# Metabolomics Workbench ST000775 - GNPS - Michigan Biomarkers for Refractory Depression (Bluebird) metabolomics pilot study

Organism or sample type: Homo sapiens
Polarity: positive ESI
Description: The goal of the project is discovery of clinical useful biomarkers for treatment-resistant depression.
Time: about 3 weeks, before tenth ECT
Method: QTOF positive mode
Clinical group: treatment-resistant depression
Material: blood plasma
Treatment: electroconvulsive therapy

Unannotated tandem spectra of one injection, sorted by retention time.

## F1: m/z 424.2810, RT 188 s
Mass: 57.071, 89.057, 133.092, 133.106, 149.021, 149.043, 167.034, 172.983, 237.078, 237.149, 239.147, 279.149, 323.222, 363.979, 364.181, 389.336, 389.360, 407.303, 407.339, 424.282
Height: 2, 4, 8, 3, 15, 4, 6, 8, 5, 20, 40, 5, 13, 11, 6, 27, 3, 6, 52, 100

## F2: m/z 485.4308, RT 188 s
Mass: 55.058, 59.059, 100.113, 214.992, 365.011, 450.398, 485.433
Height: 2, 1, 50, 3, 10, 4, 100

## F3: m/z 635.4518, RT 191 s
Mass: 59.062, 195.031, 281.210, 319.201, 319.231, 337.209, 353.191, 355.215, 373.228, 383.326, 441.335, 511.121, 575.149, 575.300, 577.357, 600.490, 617.405, 617.443, 618.190, 618.433, 633.525, 635.457
Height: 15, 1, 1, 1, 1, 3, 3, 23, 3, 1, 3, 1, 2, 2, 1, 1, 1, 2, 2, 2, 2, 100

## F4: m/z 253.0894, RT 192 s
Mass: 59.063, 88.938, 114.952, 116.968, 134.979, 152.989, 195.036, 253.089
Height: 36, 3, 2, 65, 6, 3, 100, 10

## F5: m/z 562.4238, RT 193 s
Mass: 104.109, 184.075, 217.019, 218.021, 309.207, 361.345, 367.279, 367.287, 368.272, 368.287, 443.267, 444.263, 502.361, 503.207, 521.229, 526.451, 544.378, 545.314, 545.393, 545.421, 560.635, 562.422
Height: 4, 4, 53, 14, 1, 1, 1, 3, 1, 4, 2, 1, 2, 1, 1, 1, 1, 2, 2, 1, 2, 100

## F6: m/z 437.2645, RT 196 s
Mass: 59.061, 149.023, 201.033, 208.106, 256.966, 402.340, 419.349, 419.375, 419.398, 420.365
Height: 100, 3, 15, 7, 33, 31, 27, 32, 29, 24

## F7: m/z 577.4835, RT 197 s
Mass: 146.878, 195.037, 232.985, 279.230, 293.009, 307.264, 405.381, 415.354, 419.391, 433.329, 435.346, 447.340, 449.384, 463.371, 473.382, 477.395, 503.229, 517.257, 535.259, 541.468, 559.474, 577.479
Height: 3, 4, 21, 8, 9, 3, 6, 3, 4, 3, 5, 3, 4, 4, 3, 3, 5, 100, 10, 3, 47, 63

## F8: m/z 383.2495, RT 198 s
Mass: 157.095, 309.212, 323.226, 324.230, 341.240, 383.254
Height: 1, 3, 100, 3, 12, 30

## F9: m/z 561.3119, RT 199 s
Mass: 195.036, 217.017, 367.276, 367.286, 376.327, 393.076, 501.261, 501.310, 519.296, 543.488, 561.310
Height: 2, 100, 3, 5, 1, 1, 2, 3, 2, 4, 20

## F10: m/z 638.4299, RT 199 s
Mass: 59.062, 184.071, 232.983, 233.996, 253.086, 325.032, 443.247, 444.245, 444.263, 503.251, 504.242, 517.247, 517.268, 518.255, 526.188, 578.274, 578.303, 582.245, 619.482, 621.409, 636.388, 638.421
Height: 22, 1, 3, 1, 2, 1, 2, 1, 3, 2, 3, 1, 1, 13, 2, 5, 1, 2, 1, 1, 1, 100

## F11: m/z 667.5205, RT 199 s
Mass: 88.075, 195.041, 309.210, 323.225, 324.225, 327.219, 341.205, 341.236, 341.261, 383.248, 473.347, 563.221, 563.250, 581.275, 607.346, 607.497, 625.512, 625.541, 626.096, 632.508, 667.516
Height: 3, 1, 21, 39, 1, 4, 1, 7, 1, 5, 2, 1, 1, 1, 1, 32, 1, 2, 1, 1, 100

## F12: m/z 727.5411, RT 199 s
Mass: 309.212, 323.225, 327.215, 341.236, 383.251, 401.248, 441.989, 443.267, 607.423, 607.496, 625.500, 667.442, 667.516, 667.576, 668.521, 685.517, 727.546
Height: 13, 14, 3, 4, 12, 2, 1, 17, 1, 17, 3, 2, 100, 1, 1, 2, 4

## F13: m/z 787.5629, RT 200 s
Mass: 184.069, 195.043, 309.210, 383.251, 401.266, 443.269, 443.321, 443.346, 503.205, 593.386, 593.461, 593.483, 653.499, 667.476, 667.515, 667.565, 705.487, 727.416, 727.453, 727.480, 727.537, 787.571
Height: 7, 7, 22, 6, 4, 94, 3, 7, 8, 4, 12, 16, 12, 4, 34, 3, 11, 4, 2, 5, 39, 100

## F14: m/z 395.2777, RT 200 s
Mass: 98.938, 114.937, 140.984, 140.999, 146.882, 149.025, 195.043, 195.138, 201.044, 201.068, 219.054, 219.065, 232.985, 297.260, 312.027, 335.062, 377.338, 378.328, 395.283
Height: 1, 1, 8, 2, 1, 2, 13, 5, 52, 3, 2, 2, 10, 2, 4, 2, 5, 5, 100

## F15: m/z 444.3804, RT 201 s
Mass: 59.063, 100.113, 250.175, 310.220, 311.197, 323.230, 324.230, 324.253, 342.239, 367.262, 383.243, 384.250, 444.377
Height: 73, 2, 2, 4, 1, 4, 13, 3, 2, 3, 1, 4, 100

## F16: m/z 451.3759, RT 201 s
Mass: 59.062, 196.035, 232.989, 245.017, 389.260, 390.963, 390.982, 391.247, 433.370, 434.225, 434.353, 451.376
Height: 12, 1, 1, 2, 6, 4, 5, 6, 4, 2, 3, 100

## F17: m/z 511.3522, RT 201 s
Mass: 59.061, 80.949, 128.957, 195.040, 217.017, 303.979, 317.192, 389.252, 390.970, 408.996, 449.277, 450.982, 451.010, 511.355
Height: 25, 3, 17, 6, 35, 21, 5, 12, 100, 12, 19, 13, 19, 10

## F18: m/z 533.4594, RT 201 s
Mass: 59.062, 59.070, 195.034, 195.040, 339.152, 339.176, 391.345, 429.229, 474.277, 497.437, 515.414, 515.432, 516.366, 533.454
Height: 9, 2, 8, 3, 4, 7, 14, 6, 7, 11, 7, 7, 7, 100

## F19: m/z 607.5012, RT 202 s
Mass: 59.059, 59.062, 185.094, 195.032, 253.100, 323.228, 323.253, 329.252, 341.217, 341.265, 413.258, 413.282, 481.214, 505.418, 547.247, 547.273, 549.333, 607.498
Height: 2, 4, 5, 20, 15, 31, 2, 2, 4, 2, 59, 2, 8, 3, 54, 9, 23, 100

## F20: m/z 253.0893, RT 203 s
Mass: 59.062, 88.937, 114.951, 116.968, 134.977, 152.990, 195.036, 253.090
Height: 37, 3, 3, 71, 5, 3, 100, 11

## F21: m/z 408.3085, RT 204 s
Mass: 81.020, 94.028, 123.079, 136.072, 149.024, 150.088, 164.106, 178.119, 192.139, 195.125, 206.152, 220.170, 221.176, 236.158, 250.177, 266.174, 294.169, 362.296, 362.316, 391.283, 391.323, 408.307
Height: 14, 6, 3, 5, 14, 5, 7, 10, 7, 4, 11, 17, 71, 4, 100, 29, 4, 13, 7, 7, 11, 39

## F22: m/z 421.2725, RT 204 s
Mass: 59.060, 97.099, 113.000, 169.026, 195.042, 198.964, 241.010, 256.956, 256.986, 257.003, 257.019, 300.984, 301.008, 338.975, 421.270
Height: 8, 7, 17, 83, 2, 2, 13, 3, 29, 20, 5, 11, 3, 11, 100

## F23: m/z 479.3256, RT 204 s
Mass: 59.063, 112.077, 116.968, 140.071, 140.088, 141.073, 164.061, 176.073, 177.068, 195.033, 314.975, 314.990, 396.981, 415.376, 415.405, 425.354, 433.402, 443.375, 461.371, 461.391, 461.421, 479.327
Height: 47, 9, 4, 11, 3, 11, 8, 14, 11, 19, 3, 9, 5, 34, 8, 8, 5, 70, 55, 67, 5, 100

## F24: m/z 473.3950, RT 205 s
Mass: 59.063, 88.077, 100.127, 116.966, 116.985, 152.990, 163.145, 195.037, 228.193, 237.083, 279.091, 292.994, 413.266, 473.392
Height: 2, 46, 3, 14, 4, 2, 1, 100, 3, 34, 61, 5, 7, 46

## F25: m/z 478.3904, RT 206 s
Mass: 100.113, 112.075, 136.075, 140.070, 164.071, 176.070, 194.082, 195.038, 414.373, 416.390, 424.351, 424.375, 432.380, 442.367, 458.946, 460.377, 461.307, 476.878, 478.388
Height: 1, 2, 1, 5, 4, 7, 1, 3, 9, 2, 3, 1, 1, 18, 1, 38, 1, 1, 100

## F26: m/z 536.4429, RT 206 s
Mass: 59.063, 140.070, 164.070, 176.070, 414.372, 424.346, 442.370, 460.378, 478.387, 534.752, 536.441
Height: 5, 3, 1, 2, 4, 1, 13, 28, 100, 2, 82

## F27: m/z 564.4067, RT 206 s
Mass: 100.106, 133.085, 172.116, 189.172, 195.042, 240.105, 241.086, 241.101, 276.989, 300.128, 312.126, 340.161, 419.074, 494.365, 505.189, 536.377, 546.422, 547.326, 564.413
Height: 9, 4, 1, 5, 2, 2, 14, 2, 4, 13, 16, 20, 7, 8, 5, 8, 3, 15, 100

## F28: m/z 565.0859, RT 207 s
Mass: 116.967, 184.852, 195.037, 268.946, 286.957, 294.996, 310.999, 329.010, 353.044, 371.053, 460.393, 478.389, 478.417
Height: 4, 2, 22, 3, 2, 2, 4, 11, 3, 100, 1, 11, 1

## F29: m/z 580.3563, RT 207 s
Mass: 100.111, 116.966, 116.988, 184.079, 195.036, 364.262, 377.279, 403.371, 413.975, 414.996, 416.019, 436.164, 447.317, 478.386, 502.137, 520.242, 562.477, 562.507, 578.618, 580.363
Height: 35, 10, 2, 4, 100, 4, 4, 2, 3, 5, 3, 2, 5, 15, 2, 2, 12, 15, 7, 15

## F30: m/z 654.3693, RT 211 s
Mass: 165.031, 297.126, 353.187, 525.177, 525.222, 581.263, 637.338, 654.360
Height: 1, 1, 6, 1, 2, 19, 100, 15

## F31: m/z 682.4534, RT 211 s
Mass: 59.062, 472.848, 496.267, 581.267, 581.288, 583.382, 619.393, 622.173, 637.287, 637.324, 637.336, 637.355, 665.331, 665.360, 665.465, 682.458
Height: 7, 1, 1, 2, 1, 2, 5, 3, 2, 2, 3, 13, 2, 2, 19, 100

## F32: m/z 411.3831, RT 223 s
Mass: 59.064, 71.085, 109.096, 149.022, 150.025, 167.032, 195.034, 217.017, 217.102, 217.193, 232.983, 250.989, 263.063, 293.005, 351.056, 351.257, 355.227, 369.275, 393.276, 393.380, 394.237, 411.387
Height: 1, 2, 1, 9, 4, 2, 3, 100, 1, 2, 6, 1, 1, 6, 2, 2, 13, 1, 5, 10, 4, 10

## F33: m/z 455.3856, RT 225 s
Mass: 59.063, 83.089, 116.970, 149.023, 232.981, 261.113, 290.947, 293.016, 297.229, 334.974, 335.049, 336.308, 353.062, 381.186, 395.074, 396.266, 397.300, 397.328, 397.354, 414.264, 420.250, 438.354
Height: 100, 14, 6, 13, 39, 29, 9, 9, 6, 15, 44, 6, 16, 13, 41, 13, 25, 54, 13, 51, 14, 21

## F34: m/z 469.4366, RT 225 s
Mass: 59.062, 89.063, 101.116, 113.058, 116.969, 133.085, 133.096, 150.034, 195.033, 232.977, 275.106, 280.131, 283.177, 284.170, 349.128, 349.227, 349.246, 354.164, 409.205, 434.402, 452.365, 469.435
Height: 59, 5, 2, 2, 3, 4, 3, 2, 3, 4, 12, 3, 12, 4, 6, 6, 3, 3, 3, 6, 5, 100

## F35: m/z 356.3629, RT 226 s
Mass: 59.062, 88.076, 95.089, 100.113, 161.096, 227.143, 249.180, 253.146, 298.315, 339.283, 339.314, 356.365
Height: 100, 2, 1, 3, 4, 3, 9, 3, 3, 3, 2, 45

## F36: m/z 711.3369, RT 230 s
Mass: 59.062, 100.111, 426.317, 517.336, 517.346, 580.975, 648.834, 651.375, 694.566, 711.333
Height: 24, 11, 17, 6, 27, 9, 13, 29, 10, 100

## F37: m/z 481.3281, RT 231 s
Mass: 59.060, 97.104, 111.119, 112.120, 112.999, 167.065, 169.017, 169.029, 195.034, 224.062, 282.054, 297.078, 327.265, 327.291, 327.320, 420.968, 421.265, 428.363, 428.379, 446.368, 463.324, 481.328
Height: 12, 5, 6, 4, 11, 18, 5, 14, 16, 6, 7, 5, 7, 100, 7, 6, 28, 6, 11, 68, 12, 25

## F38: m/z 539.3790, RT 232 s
Mass: 59.063, 86.095, 104.114, 479.267, 539.381
Height: 21, 2, 7, 14, 100

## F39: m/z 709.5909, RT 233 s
Mass: 59.066, 117.091, 175.132, 233.174, 291.223, 425.309, 647.263, 649.367, 651.332, 671.355, 692.487, 692.553, 692.581, 692.605, 709.591
Height: 1, 4, 14, 8, 4, 100, 6, 3, 1, 2, 2, 9, 7, 11, 55

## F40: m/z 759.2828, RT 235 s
Mass: 59.062, 184.074, 185.076, 195.039, 221.082, 281.045, 282.046, 329.006, 355.065, 356.074, 371.052, 416.025, 504.102, 565.062, 565.086, 639.425, 701.227, 718.217, 741.461, 741.507, 756.843, 759.278
Height: 8, 11, 2, 1, 2, 2, 2, 1, 1, 1, 12, 1, 1, 1, 7, 1, 1, 1, 1, 2, 1, 100

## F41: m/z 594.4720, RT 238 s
Mass: 67.054, 83.087, 100.112, 137.132, 243.216, 263.236, 277.213, 279.232, 297.244, 405.368, 461.365, 463.370, 477.401, 487.059, 523.441, 534.357, 541.384, 541.466, 559.470, 577.462, 577.482, 594.471
Height: 2, 2, 13, 3, 2, 2, 2, 61, 3, 4, 3, 6, 8, 8, 6, 3, 2, 12, 63, 5, 32, 100

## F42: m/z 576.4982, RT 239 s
Mass: 95.085, 137.130, 149.133, 173.136, 181.124, 209.152, 219.212, 223.168, 279.231, 355.310, 403.359, 417.370, 427.349, 447.341, 496.422, 523.451, 532.428, 541.451, 541.474, 558.451, 559.471, 576.493
Height: 3, 2, 2, 2, 2, 4, 2, 3, 58, 2, 3, 3, 3, 7, 3, 6, 3, 8, 6, 2, 100, 71

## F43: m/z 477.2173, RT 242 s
Mass: 59.062, 83.048, 117.008, 128.954, 147.019, 165.031, 183.041, 195.034, 229.002, 266.921, 271.048, 310.928, 312.926, 355.301, 361.091, 379.108, 416.984, 417.063, 417.154, 435.167, 435.214, 477.220
Height: 3, 2, 4, 2, 3, 8, 27, 2, 55, 2, 2, 2, 4, 3, 3, 16, 6, 2, 9, 100, 2, 43

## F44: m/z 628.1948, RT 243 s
Mass: 73.049, 147.068, 207.030, 221.081, 223.063, 241.071, 266.999, 281.051, 285.009, 297.082, 341.019, 355.069, 371.101, 389.121, 415.052, 429.091, 445.118, 577.130, 593.152, 611.154, 611.187, 628.192
Height: 3, 1, 6, 1, 26, 4, 22, 22, 3, 9, 21, 98, 100, 3, 2, 17, 31, 2, 8, 4, 3, 54

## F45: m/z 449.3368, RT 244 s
Mass: 59.062, 116.969, 139.109, 195.037, 238.950, 255.007, 295.201, 387.078, 388.995, 413.291, 431.340, 431.389, 432.368, 449.332
Height: 100, 4, 1, 3, 3, 3, 4, 8, 1, 2, 10, 5, 9, 82

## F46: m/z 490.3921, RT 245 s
Mass: 83.087, 100.113, 455.322, 473.306, 490.395
Height: 3, 95, 3, 3, 100

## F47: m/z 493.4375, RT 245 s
Mass: 59.062, 101.116, 139.111, 195.031, 239.001, 251.049, 308.112, 363.173, 364.173, 420.233, 433.026, 433.312, 433.395, 440.276, 475.355, 476.303
Height: 41, 9, 14, 33, 31, 22, 9, 67, 100, 25, 52, 19, 6, 6, 26, 93

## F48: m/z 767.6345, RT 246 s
Mass: 59.051, 117.091, 175.133, 233.178, 291.216, 407.291, 483.352, 750.610, 767.635
Height: 2, 6, 9, 8, 5, 1, 100, 36, 57

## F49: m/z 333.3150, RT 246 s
Mass: 105.074, 116.965, 119.085, 120.088, 139.124, 150.061, 195.037, 237.087, 315.307, 333.317
Height: 3, 25, 7, 15, 58, 8, 42, 15, 6, 100

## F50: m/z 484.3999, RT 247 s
Mass: 133.085, 218.077, 223.087, 284.173, 323.221, 323.245, 364.270, 484.401
Height: 4, 3, 8, 9, 3, 17, 11, 100

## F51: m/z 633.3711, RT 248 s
Mass: 59.068, 116.968, 134.974, 184.068, 195.035, 317.194, 333.151, 358.056, 498.157, 555.125, 556.172, 571.161, 571.182, 571.201, 573.434, 597.410, 601.443, 601.469, 601.756, 615.182, 616.171, 633.369
Height: 2, 10, 3, 6, 100, 1, 2, 3, 9, 2, 7, 2, 3, 3, 4, 4, 3, 2, 3, 3, 16, 18

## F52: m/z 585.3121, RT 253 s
Mass: 116.968, 134.978, 152.988, 195.036, 196.037, 197.038, 314.931, 373.046, 373.078, 523.311, 525.387, 585.309
Height: 9, 3, 1, 100, 1, 1, 1, 2, 1, 1, 1, 17

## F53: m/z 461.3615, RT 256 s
Mass: 59.066, 127.037, 139.039, 153.050, 153.064, 195.032, 201.133, 209.113, 290.905, 296.981, 339.887, 341.217, 354.965, 373.312, 400.957, 401.011, 401.337, 417.323, 419.352, 426.327, 443.394, 461.359
Height: 5, 3, 4, 9, 9, 13, 4, 9, 10, 5, 8, 19, 8, 9, 3, 15, 21, 25, 100, 6, 3, 89

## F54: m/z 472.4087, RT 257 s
Mass: 59.064, 88.087, 100.114, 195.039, 278.212, 352.253, 399.280, 412.126, 413.263
Height: 88, 11, 6, 33, 20, 100, 35, 12, 48

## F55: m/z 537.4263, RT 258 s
Mass: 59.062, 116.966, 147.068, 195.035, 238.999, 281.049, 282.045, 282.058, 343.221, 372.943, 375.281, 375.301, 416.036, 417.145, 417.167, 417.821, 457.338, 477.322, 478.326, 479.361, 493.341, 537.426
Height: 23, 2, 2, 13, 2, 5, 4, 2, 1, 1, 4, 3, 2, 2, 1, 1, 1, 1, 1, 5, 1, 100

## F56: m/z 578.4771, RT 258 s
Mass: 195.033, 209.155, 279.237, 279.249, 280.236, 293.238, 305.234, 321.276, 377.335, 399.331, 417.379, 419.358, 431.388, 445.360, 479.372, 509.205, 509.241, 525.457, 543.383, 543.478, 560.471, 561.485
Height: 3, 4, 4, 3, 12, 2, 2, 3, 4, 3, 4, 5, 3, 2, 22, 3, 2, 10, 6, 20, 4, 100

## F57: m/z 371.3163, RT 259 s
Mass: 59.063, 101.062, 111.044, 116.968, 129.054, 134.977, 147.068, 177.021, 177.143, 195.036, 241.178, 259.204, 268.260, 268.949, 293.011, 295.009, 310.998, 326.328, 329.005, 353.045, 354.361, 371.321
Height: 39, 5, 5, 58, 18, 7, 7, 4, 7, 100, 7, 4, 11, 14, 7, 9, 19, 7, 26, 16, 6, 20

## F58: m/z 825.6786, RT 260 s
Mass: 59.052, 117.091, 175.132, 184.070, 219.163, 233.176, 291.218, 349.255, 541.392, 807.566, 808.647, 825.676
Height: 1, 4, 9, 1, 1, 7, 7, 3, 100, 2, 38, 71

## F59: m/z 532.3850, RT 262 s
Mass: 57.069, 59.062, 125.078, 195.035, 266.187, 317.290, 325.309, 327.287, 333.324, 351.270, 352.264, 352.286, 353.308, 370.329, 370.337, 452.391, 479.357, 497.300, 497.381, 502.261, 515.371, 532.385
Height: 3, 2, 4, 8, 2, 4, 8, 4, 2, 4, 14, 6, 2, 10, 4, 2, 7, 9, 30, 7, 14, 100

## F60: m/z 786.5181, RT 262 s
Mass: 59.062, 184.074, 470.248, 726.487, 742.361, 742.398, 742.429, 769.415, 784.063, 786.519
Height: 4, 20, 1, 1, 1, 2, 1, 2, 5, 100
